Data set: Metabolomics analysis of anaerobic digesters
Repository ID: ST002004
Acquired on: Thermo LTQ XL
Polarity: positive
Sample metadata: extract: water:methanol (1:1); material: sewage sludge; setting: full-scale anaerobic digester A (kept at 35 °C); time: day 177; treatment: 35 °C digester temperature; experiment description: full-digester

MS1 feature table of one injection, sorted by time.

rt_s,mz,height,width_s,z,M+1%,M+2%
707,60.063,1.6e4,16,-,-,-
707,114.091,1.2e4,8,-,-,-
708,326.065,5.5e4,9,-,-,-
708,233.035,3.3e4,11,-,-,-
708,451.153,1.4e4,4,-,-,-
709,195.079,2.1e5,18,1,5,-
709,217.061,9.4e4,17,-,-,-
709,239.043,3.6e4,8,-,-,-
709,196.952,1.8e4,8,-,-,-
709,283.069,1.1e4,9,-,-,-
710,388.036,1.7e4,5,-,-,-
710,391.225,1.0e4,11,-,-,-
710,218.943,1.3e5,46,-,-,-
710,321.046,1.2e4,9,-,-,-
710,164.947,1.1e4,5,-,-,-
710,151.096,8.7e3,7,-,-,-
711,286.107,3.7e4,19,-,-,-
711,186.992,2.2e4,3,-,-,-
711,78.955,1.6e4,41,-,-,-
711,246.950,1.3e4,4,-,-,-
711,76.075,1.1e4,14,-,-,-
711,76.503,1.0e4,25,-,-,-
711,276.901,9.7e3,17,-,-,-
712,138.938,4.3e4,62,-,-,-
712,255.017,1.7e4,18,-,-,-
712,122.945,1.2e4,24,-,-,-
713,212.106,2.7e4,17,-,-,-
713,382.028,1.5e4,16,-,-,-
713,611.172,1.5e4,7,-,-,-
714,242.962,1.4e4,31,-,-,-
714,105.007,1.1e4,8,-,-,-
714,215.125,1.0e4,11,-,-,-
715,165.109,4.2e4,23,-,-,-
715,222.151,1.4e4,36,-,-,-
717,363.005,1.1e4,8,-,-,-
717,146.093,9.3e3,13,-,-,-
718,180.987,7.0e4,4,-,-,-
718,360.958,2.9e4,46,-,-,-
718,77.071,2.2e4,16,-,-,-
718,153.063,9.7e3,6,-,-,-
718,459.137,9.0e3,4,-,-,-
718,186.998,2.3e4,16,-,-,-
718,458.347,1.6e4,6,-,-,-
718,362.026,8.9e3,5,-,-,-
718,378.321,8.2e3,9,-,-,-
719,308.088,3.0e4,10,-,-,-
719,286.122,2.2e4,11,-,-,-
720,165.113,6.2e4,26,-,-,-
720,508.332,9.9e3,15,-,-,-
720,324.060,7.4e3,5,-,-,-
721,382.028,2.0e4,7,-,-,-
721,308.110,9.7e3,5,-,-,-
721,246.951,8.7e3,11,-,-,-
722,98.918,2.1e4,10,-,-,-
722,144.927,2.0e4,55,-,-,-
722,114.091,1.4e4,25,-,-,-
723,112.895,2.1e4,19,-,-,-
723,611.173,1.8e4,10,-,-,-
723,391.224,8.9e3,17,-,-,-
724,138.938,1.8e4,9,-,-,-
724,122.945,1.3e4,26,-,-,-
724,299.043,8.0e3,8,-,-,-
725,325.073,8.7e4,27,-,-,-
725,442.961,1.4e4,7,-,-,-
725,197.075,8.6e3,5,-,-,-
725,308.088,3.8e4,10,-,-,-
725,610.178,1.4e4,17,-,-,-
725,158.912,9.2e3,11,-,-,-
726,330.062,1.4e4,23,-,-,-
726,269.100,1.4e4,27,-,-,-
726,413.084,1.3e4,11,-,-,-
726,178.924,1.2e4,33,-,-,-
727,180.987,4.8e4,7,-,-,-
728,326.067,6.2e4,41,-,-,-
728,344.984,5.3e4,34,-,-,-
728,464.306,1.2e4,9,-,-,-
728,324.078,1.1e4,17,-,-,-
728,199.180,1.1e4,8,-,-,-
728,420.279,1.0e4,10,-,-,-
729,286.121,3.5e4,37,-,-,-
729,288.118,2.4e4,16,-,-,-
729,59.059,1.5e4,30,-,-,-
729,164.920,8.2e3,12,-,-,-
730,458.347,1.2e4,6,-,-,-
730,114.892,1.0e4,5,-,-,-
731,121.974,1.1e4,4,-,-,-
731,137.943,7.6e3,14,-,-,-
732,324.060,1.0e4,13,-,-,-
732,246.206,8.9e3,4,-,-,-
733,601.189,1.4e4,14,-,-,-
733,165.109,5.7e4,16,-,-,-
733,459.137,1.7e4,20,-,-,-
734,286.106,3.0e4,11,-,-,-
734,106.971,1.9e4,11,-,-,-
734,451.652,1.5e4,5,-,-,-
734,311.094,1.4e4,10,-,-,-
734,62.981,1.1e4,15,-,-,-
735,98.919,1.7e4,27,-,-,-
735,308.106,1.5e4,5,-,-,-
735,286.254,7.7e3,20,-,-,-
736,366.054,2.8e4,49,-,-,-
736,101.070,2.3e4,27,-,-,-
736,595.196,2.3e4,30,-,-,-
736,601.689,1.4e4,9,-,-,-
736,285.974,1.3e4,16,-,-,-
736,368.051,1.0e4,37,-,-,-
736,308.082,9.5e3,11,-,-,-
737,279.158,2.7e4,6,-,-,-
737,311.095,1.7e4,5,-,-,-
737,420.280,1.2e4,9,-,-,-
737,65.012,9.1e3,13,-,-,-
737,158.985,8.2e3,8,-,-,-
738,450.648,5.7e4,35,-,-,-
738,158.996,3.3e4,13,-,-,-
738,386.072,2.2e4,13,-,-,-
738,78.955,1.7e4,12,-,-,-
738,551.354,1.4e4,76,-,-,-
738,246.206,1.1e4,10,-,-,-
738,391.284,1.1e4,66,-,-,-
738,256.973,1.0e4,8,-,-,-
738,104.976,9.1e3,16,-,-,-
739,104.990,1.7e4,8,-,-,-
739,391.224,7.8e3,8,-,-,-
740,96.921,4.7e4,10,-,-,-
740,451.646,1.9e4,45,-,-,-
740,593.702,1.8e4,37,-,-,-
740,146.093,1.0e4,8,-,-,-
740,268.103,2.9e4,43,-,-,-
740,79.991,1.9e4,12,-,-,-
740,324.076,1.8e4,4,-,-,-
740,508.331,1.1e4,9,-,-,-
740,158.912,1.0e4,9,-,-,-
741,286.106,3.4e4,19,-,-,-
741,382.028,2.6e4,47,-,-,-
741,286.044,1.0e4,13,-,-,-
742,121.974,9.2e3,9,-,-,-
743,74.096,8.6e4,16,-,-,-
743,80.947,2.9e4,18,-,-,-
743,459.634,2.0e4,15,-,-,-
743,331.080,1.7e4,12,-,-,-
743,697.522,1.5e4,10,-,-,-
744,165.109,5.7e4,7,-,-,-
744,594.203,4.6e4,17,-,-,-
744,458.635,3.4e4,22,-,-,-
744,164.107,3.4e4,4,-,-,-
744,308.088,3.2e4,10,-,-,-
744,310.098,2.4e4,7,-,-,-
744,324.061,1.8e4,9,-,-,-
744,286.098,1.7e4,11,-,-,-
745,325.072,8.7e4,11,-,-,-
745,286.120,3.7e4,27,-,-,-
745,105.995,1.9e4,9,-,-,-
745,324.078,1.3e4,10,-,-,-
745,458.346,1.2e4,20,-,-,-
746,176.139,2.1e4,12,-,-,-
746,118.086,1.5e4,14,-,-,-
746,204.967,1.4e4,17,-,-,-
746,136.941,1.2e4,20,-,-,-
746,286.184,8.6e3,15,-,-,-
747,200.023,2.9e5,42,-,-,-
747,524.304,9.0e3,7,-,-,-
748,345.170,3.5e4,28,-,-,-
748,601.189,2.8e4,6,-,-,-
748,451.151,2.6e4,12,-,-,-
748,362.025,1.0e4,12,-,-,-
748,222.152,1.2e4,20,-,-,-
748,214.083,1.2e4,83,-,-,-
749,104.107,4.4e4,17,-,-,-
749,308.088,3.0e4,14,-,-,-
750,204.141,2.4e4,35,-,-,-
750,327.066,9.2e3,7,-,-,-
752,344.166,2.9e5,43,-,-,-
752,165.109,8.0e4,7,-,-,-
752,286.099,1.4e4,22,-,-,-
752,274.273,9.8e3,5,-,-,-
752,473.339,8.5e3,8,-,-,-
753,286.106,4.4e4,16,-,-,-
753,308.102,4.3e4,14,-,-,-
753,151.096,1.4e4,13,-,-,-
753,217.104,1.4e4,21,-,-,-
753,124.094,1.2e4,5,-,-,-
753,286.126,1.2e4,14,-,-,-
753,128.953,1.1e4,12,-,-,-
753,455.348,1.0e4,15,-,-,-
753,466.623,1.0e4,21,-,-,-
753,158.985,9.3e3,12,-,-,-
753,240.015,8.8e3,7,-,-,-
753,114.892,8.7e3,15,-,-,-
753,268.083,8.3e3,8,-,-,-
753,306.263,7.5e3,8,-,-,-
754,289.112,1.4e4,14,-,-,-
754,508.330,1.1e4,9,-,-,-
755,325.072,8.2e4,14,-,-,-
755,324.060,9.5e3,7,-,-,-
755,61.047,9.0e3,14,-,-,-
756,326.067,6.4e4,18,-,-,-
756,112.895,1.8e4,22,-,-,-
756,158.912,1.1e4,8,-,-,-
756,88.075,1.0e5,107,-,-,-
756,594.205,3.1e4,21,-,-,-
756,346.163,1.9e4,50,-,-,-
756,82.945,1.1e4,18,-,-,-
756,79.991,9.9e3,6,-,-,-
756,420.279,9.8e3,9,-,-,-
757,449.216,3.0e4,66,-,-,-
757,179.035,8.9e3,11,-,-,-
758,170.128,3.0e4,35,-,-,-
758,384.025,1.3e4,38,-,-,-
758,286.254,8.5e3,13,-,-,-
759,142.948,1.0e4,6,-,-,-
759,150.094,9.4e3,8,-,-,-
760,449.218,2.4e4,8,-,-,-
762,80.947,3.0e4,12,-,-,-
763,98.918,1.4e4,22,-,-,-
763,151.096,9.4e3,14,-,-,-
764,507.327,3.5e4,74,-,-,-
764,451.149,2.9e4,8,-,-,-
764,146.093,1.7e4,17,-,-,-
764,308.088,1.6e4,6,-,-,-
764,324.076,1.5e4,23,-,-,-
764,274.274,1.1e4,36,-,-,-
764,305.157,1.0e4,27,-,-,-
764,164.116,1.0e4,8,-,-,-
764,258.110,8.0e3,7,-,-,-
764,165.109,9.9e4,9,-,-,-
764,326.068,6.2e4,9,-,-,-
764,212.086,3.6e4,23,-,-,-
764,364.091,3.5e4,80,-,-,-
764,98.919,9.5e3,8,-,-,-
765,178.125,4.9e4,58,-,-,-
765,268.097,3.5e4,15,1,29,-
765,308.090,2.9e4,5,-,-,-
765,402.047,1.3e4,43,-,-,-
765,414.321,1.2e4,34,-,-,-
765,368.051,1.0e4,12,-,-,-
765,194.724,9.5e3,70,-,-,-
765,234.917,8.0e3,10,-,-,-
766,288.116,2.7e4,43,-,-,-
766,112.895,2.4e4,9,-,-,-
766,376.933,7.9e3,12,-,-,-
767,325.073,7.6e4,30,-,-,-
767,104.107,2.9e4,23,-,-,-
767,222.152,1.6e4,32,-,-,-
769,450.651,2.1e4,7,-,-,-
769,459.634,1.1e4,18,-,-,-
770,193.142,8.7e3,14,-,-,-
771,123.091,1.8e5,26,-,-,-
772,324.062,2.0e4,16,-,-,-
772,327.070,9.9e3,7,-,-,-
772,611.355,8.5e3,13,-,-,-
773,118.086,2.7e4,25,-,-,-
773,508.331,1.4e4,12,-,-,-
773,269.098,1.4e4,7,-,-,-
773,117.113,1.3e4,18,-,-,-
773,240.015,1.2e4,18,-,-,-
773,220.941,1.2e4,8,-,-,-
773,206.046,8.5e3,8,-,-,-
775,288.117,2.2e4,33,-,-,-
775,420.280,1.2e4,9,-,-,-
775,341.023,8.6e3,13,-,-,-
776,326.067,5.7e4,15,-,-,-
776,164.106,4.4e4,12,-,-,-
776,289.113,1.7e4,19,-,-,-
776,286.097,1.5e4,10,-,-,-
776,286.127,1.4e4,29,-,-,-
776,60.045,7.7e3,11,-,-,-
778,345.170,1.9e4,22,-,-,-
778,480.279,8.7e3,8,-,-,-
779,165.109,1.3e5,14,-,-,-
780,286.106,2.8e4,21,-,-,-
780,455.348,8.1e3,15,-,-,-
781,101.070,3.7e4,46,-,-,-
781,286.129,1.2e4,30,-,-,-
782,112.895,2.4e4,19,-,-,-
782,324.077,1.2e4,9,-,-,-
782,114.892,1.1e4,28,-,-,-
782,104.994,9.5e3,9,-,-,-
783,82.026,1.9e4,28,-,-,-
783,370.295,1.4e4,30,-,-,-
783,237.978,9.6e3,10,-,-,-
783,611.356,9.3e3,5,-,-,-
783,375.250,9.3e3,22,-,-,-
784,286.108,4.8e4,12,-,-,-
784,308.101,1.6e4,12,-,-,-
784,261.130,1.3e4,57,-,-,-
784,391.224,1.1e4,30,-,-,-
784,308.087,1.0e4,13,-,-,-
785,192.141,1.0e5,141,-,-,-
785,204.141,2.4e4,59,-,-,-
785,464.306,1.4e4,13,-,-,-
785,146.099,8.4e3,5,-,-,-
786,59.061,2.2e4,8,-,-,-
786,386.073,1.3e4,14,-,-,-
786,243.287,8.7e3,12,-,-,-
788,289.113,1.4e4,20,-,-,-
788,206.046,7.6e3,9,-,-,-
789,104.107,2.8e4,13,-,-,-
789,80.947,1.5e4,28,-,-,-
789,346.163,1.1e4,9,-,-,-
789,158.984,8.8e3,15,-,-,-
790,123.091,3.5e5,22,-,-,-
790,83.060,1.0e4,17,-,-,-
790,151.096,1.0e4,17,-,-,-
790,455.347,9.1e3,28,-,-,-
790,270.094,8.3e3,13,-,-,-
791,180.978,1.3e5,49,-,-,-
791,309.098,6.5e4,22,1,13,-
791,178.125,5.3e4,15,-,-,-
791,98.918,1.1e4,21,-,-,-
791,193.142,1.0e4,33,-,-,-
791,546.398,9.0e3,4,-,-,-
792,98.975,1.2e4,20,-,-,-
792,158.986,8.2e3,18,-,-,-
794,164.103,2.7e4,14,-,-,-
794,207.158,8.7e3,18,-,-,-
794,327.070,7.5e3,13,-,-,-
794,285.973,7.5e3,13,-,-,-
795,344.984,1.2e4,15,-,-,-
795,60.045,1.1e4,25,-,-,-
795,302.305,1.1e4,10,-,-,-
795,305.156,8.7e3,16,-,-,-
796,286.108,3.5e4,15,-,-,-
796,164.123,9.4e3,9,-,-,-
796,286.122,2.5e4,20,-,-,-
796,158.921,7.6e3,6,-,-,-
797,325.072,5.2e4,4,-,-,-
797,178.125,5.1e4,7,-,-,-
797,199.180,9.9e3,15,-,-,-
797,64.017,8.4e3,6,-,-,-
798,463.302,4.1e4,56,-,-,-
798,164.115,3.2e4,12,-,-,-
798,112.895,2.1e4,15,-,-,-
798,508.331,1.1e4,29,-,-,-
798,124.087,8.0e3,6,-,-,-
799,114.091,1.5e4,4,-,-,-
799,117.113,1.0e4,14,-,-,-
799,193.145,9.4e3,4,-,-,-
800,165.109,1.9e5,23,-,-,-
800,118.086,1.5e4,8,-,-,-
801,268.097,3.2e4,4,-,-,-
801,480.279,1.5e4,9,-,-,-
801,345.170,1.2e4,7,-,-,-
801,183.047,1.0e4,20,-,-,-
801,121.969,7.6e3,12,-,-,-
802,196.952,1.2e5,28,-,-,-
802,326.068,6.0e4,32,-,-,-
802,146.093,1.7e4,21,-,-,-
802,370.294,1.1e4,13,-,-,-
802,346.163,9.5e3,4,-,-,-
803,325.072,4.8e4,16,-,-,-
803,200.026,1.8e4,7,-,-,-
803,240.015,1.3e4,4,-,-,-
805,123.091,3.5e5,13,-,-,-
805,165.109,2.1e5,3,-,-,-
805,524.304,1.2e4,15,-,-,-
805,168.122,9.2e3,8,-,-,-
806,176.139,2.8e4,30,-,-,-
806,79.991,1.4e4,9,-,-,-
806,114.892,1.0e4,11,-,-,-
807,178.125,5.1e4,7,-,-,-
807,286.119,4.4e4,14,-,-,-
807,419.276,4.4e4,29,-,-,-
807,269.100,1.5e4,20,-,-,-
807,217.104,1.5e4,9,-,-,-
807,164.140,1.2e4,30,-,-,-
807,464.306,1.1e4,9,-,-,-
807,551.354,1.0e4,10,-,-,-
807,375.250,1.0e4,18,-,-,-
807,164.095,1.0e4,6,-,-,-
807,100.112,8.7e3,8,-,-,-
808,165.109,2.2e5,8,-,-,-
808,74.096,1.3e5,54,-,-,-
808,77.071,1.8e4,22,-,-,-
808,98.918,9.2e3,9,-,-,-
808,131.162,7.4e3,7,-,-,-
812,326.064,2.4e4,15,-,-,-
812,420.279,9.5e3,19,-,-,-
813,278.955,8.3e4,42,-,-,-
813,178.125,4.3e4,41,-,-,-
813,158.984,1.4e4,10,-,-,-
813,159.999,9.7e3,6,-,-,-
813,240.015,2.6e4,28,-,-,-
813,98.975,2.0e4,10,-,-,-
813,146.099,1.1e4,29,-,-,-
813,274.273,1.1e4,23,-,-,-
813,193.141,9.5e3,18,-,-,-
813,206.059,9.2e3,5,-,-,-
814,338.967,9.6e4,128,1,9,-
815,139.990,8.5e3,19,-,-,-
816,218.033,3.9e5,15,-,-,-
816,158.996,3.2e5,9,-,-,-
816,131.117,8.1e4,16,-,-,-
816,268.103,1.9e4,23,-,-,-
816,143.994,1.1e4,6,-,-,-
816,223.009,9.2e3,11,-,-,-
816,124.086,7.6e3,11,-,-,-
817,200.018,4.4e4,13,-,-,-
817,256.948,1.6e4,9,-,-,-
818,104.106,2.0e4,9,-,-,-
818,391.284,1.8e4,18,-,-,-
